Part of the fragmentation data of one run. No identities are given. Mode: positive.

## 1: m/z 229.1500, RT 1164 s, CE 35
69.925		0.08
113.865		0.03
123.918		0.05
125.868		0.03
141.994		1.00
147.034		0.01
155.165		0.01
169.895		0.20
211.187		0.09
220.237		0.02

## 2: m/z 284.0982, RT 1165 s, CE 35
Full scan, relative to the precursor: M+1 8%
151.951		1.00

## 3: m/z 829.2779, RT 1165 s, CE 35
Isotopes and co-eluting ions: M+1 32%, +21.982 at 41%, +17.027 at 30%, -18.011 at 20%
487.037		0.65
561.627		0.75
591.174		0.32
793.059		1.00

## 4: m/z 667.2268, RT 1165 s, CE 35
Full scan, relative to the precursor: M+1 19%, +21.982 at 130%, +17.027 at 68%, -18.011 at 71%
325.098		0.22
386.827		0.20
421.372		0.39
486.868		0.47
504.727		0.30
527.366		0.58
602.683		0.21
610.147		1.00
648.403		0.79
649.263		0.24

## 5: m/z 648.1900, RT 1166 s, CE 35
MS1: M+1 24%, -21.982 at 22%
306.082		1.00
365.178		0.18
440.360		0.18
564.670		0.05

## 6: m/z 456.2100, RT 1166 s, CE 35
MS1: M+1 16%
276.134		0.07
293.242		0.02
294.131		0.04
366.246		0.02
374.997		0.04
438.225		1.00
446.792		0.01

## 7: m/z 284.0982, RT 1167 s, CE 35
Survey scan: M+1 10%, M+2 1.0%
151.968		1.00

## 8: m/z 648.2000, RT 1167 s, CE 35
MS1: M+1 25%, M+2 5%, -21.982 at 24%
306.079		1.00
365.278		0.75

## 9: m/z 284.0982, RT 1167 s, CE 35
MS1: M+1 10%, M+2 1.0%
151.975		0.77
152.965		1.00
267.204		0.02

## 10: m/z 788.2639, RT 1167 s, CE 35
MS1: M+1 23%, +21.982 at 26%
284.053		1.00
550.288		1.00
593.069		0.17
640.164		0.13
656.139		0.62
705.920		0.56
778.784		0.38

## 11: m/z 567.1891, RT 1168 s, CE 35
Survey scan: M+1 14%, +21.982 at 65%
284.024		1.00
354.315		0.01
434.702		0.05
476.888		0.03
507.390		0.03
510.454		0.01
519.088		0.05
531.196		0.01
547.215		0.03
549.140		0.07

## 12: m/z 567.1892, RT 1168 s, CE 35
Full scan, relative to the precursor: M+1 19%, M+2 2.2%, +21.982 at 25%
284.032		1.00
351.264		0.02
357.134		0.02
405.063		0.04
416.168		0.01
492.169		0.03
521.191		0.02
531.062		0.05
535.277		0.02
548.105		0.01

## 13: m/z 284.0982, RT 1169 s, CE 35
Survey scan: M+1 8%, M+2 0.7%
151.995		0.77
152.992		1.00

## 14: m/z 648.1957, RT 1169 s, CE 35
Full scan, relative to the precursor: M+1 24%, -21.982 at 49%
302.015		0.01
306.205		1.00
365.247		0.56
440.090		0.05
484.196		0.02
499.217		0.01
557.692		0.03
629.292		0.01
630.334		0.03

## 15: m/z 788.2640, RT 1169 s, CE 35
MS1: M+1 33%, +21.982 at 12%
284.116		1.00
286.700		0.15
552.204		0.64
596.302		0.40
675.276		0.45
684.803		0.30
695.654		0.32
769.402		0.25
770.327		0.53
772.020		0.37

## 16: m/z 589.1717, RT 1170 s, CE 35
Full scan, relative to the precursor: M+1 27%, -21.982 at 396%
174.003		0.03
284.231		0.01
306.078		1.00
547.065		0.01
552.988		0.01
570.777		0.01

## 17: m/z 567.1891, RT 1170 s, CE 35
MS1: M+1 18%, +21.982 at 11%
284.060		1.00
435.214		0.01

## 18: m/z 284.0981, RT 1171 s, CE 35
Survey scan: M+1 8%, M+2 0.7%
136.007		0.01
151.957		0.71
153.038		1.00
195.243		0.01
267.091		0.03

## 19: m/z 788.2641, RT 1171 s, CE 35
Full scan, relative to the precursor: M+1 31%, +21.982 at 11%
284.062		0.37
299.349		0.18
476.838		0.71
505.044		0.13
580.062		0.46
626.087		0.20
674.751		0.13
690.157		0.49
709.660		1.00
752.786		0.74

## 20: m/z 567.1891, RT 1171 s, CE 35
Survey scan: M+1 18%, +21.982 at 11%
284.027		1.00
285.076		0.23
365.356		0.01
387.918		0.01
469.786		0.01
521.906		0.02
523.907		0.01
531.065		0.01
558.125		0.02

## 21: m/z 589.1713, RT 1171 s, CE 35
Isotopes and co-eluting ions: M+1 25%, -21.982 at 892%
173.972		0.05
306.168		1.00
523.414		0.02
570.765		0.03

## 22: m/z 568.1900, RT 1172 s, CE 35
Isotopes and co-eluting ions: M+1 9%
283.972		1.00
285.052		0.11
388.197		0.01
454.424		0.02
460.770		0.02
477.373		0.01
531.180		0.02
549.655		0.04
551.168		0.01

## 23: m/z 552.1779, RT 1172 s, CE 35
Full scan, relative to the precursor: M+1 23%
268.971		0.01
283.975		1.00
364.912		0.02
516.008		0.04
533.117		0.04
534.014		0.03
539.332		0.01

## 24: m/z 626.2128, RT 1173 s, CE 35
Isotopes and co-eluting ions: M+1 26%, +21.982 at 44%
253.312		0.47
284.187		1.00
342.832		0.54
431.125		0.61
464.150		0.55
492.150		0.91
508.198		0.99
518.566		0.60
543.953		0.73
607.087		0.49

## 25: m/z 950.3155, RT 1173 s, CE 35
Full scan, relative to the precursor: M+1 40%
666.914		1.00
682.340		0.21

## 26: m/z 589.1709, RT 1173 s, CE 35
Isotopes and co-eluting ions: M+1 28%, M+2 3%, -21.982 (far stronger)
173.994		0.03
306.188		1.00
469.001		0.02
471.081		0.03
565.511		0.01
578.466		0.01

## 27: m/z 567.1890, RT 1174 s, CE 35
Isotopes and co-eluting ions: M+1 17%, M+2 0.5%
283.987		1.00
285.027		0.14
527.430		0.01

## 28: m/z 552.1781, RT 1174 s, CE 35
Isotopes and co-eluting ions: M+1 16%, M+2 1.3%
268.252		0.02
284.022		1.00
365.151		0.01
407.992		0.01
419.886		0.02
497.697		0.02
498.355		0.01
502.954		0.01
515.052		0.01
534.329		0.01

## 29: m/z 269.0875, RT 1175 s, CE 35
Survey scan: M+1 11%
136.019		0.11
136.924		1.00
251.141		0.05

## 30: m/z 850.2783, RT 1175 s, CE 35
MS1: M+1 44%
468.569		0.15
488.790		0.58
509.457		0.29
553.203		0.28
689.579		1.00
707.764		0.32
731.979		0.16
801.977		0.38
808.316		0.19
814.243		0.34

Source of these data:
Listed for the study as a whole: food metagenome, blank sample
Mass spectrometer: LTQ-FT (Thermo Fisher Scientific)
This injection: organism: food metagenome; food: Bread
Data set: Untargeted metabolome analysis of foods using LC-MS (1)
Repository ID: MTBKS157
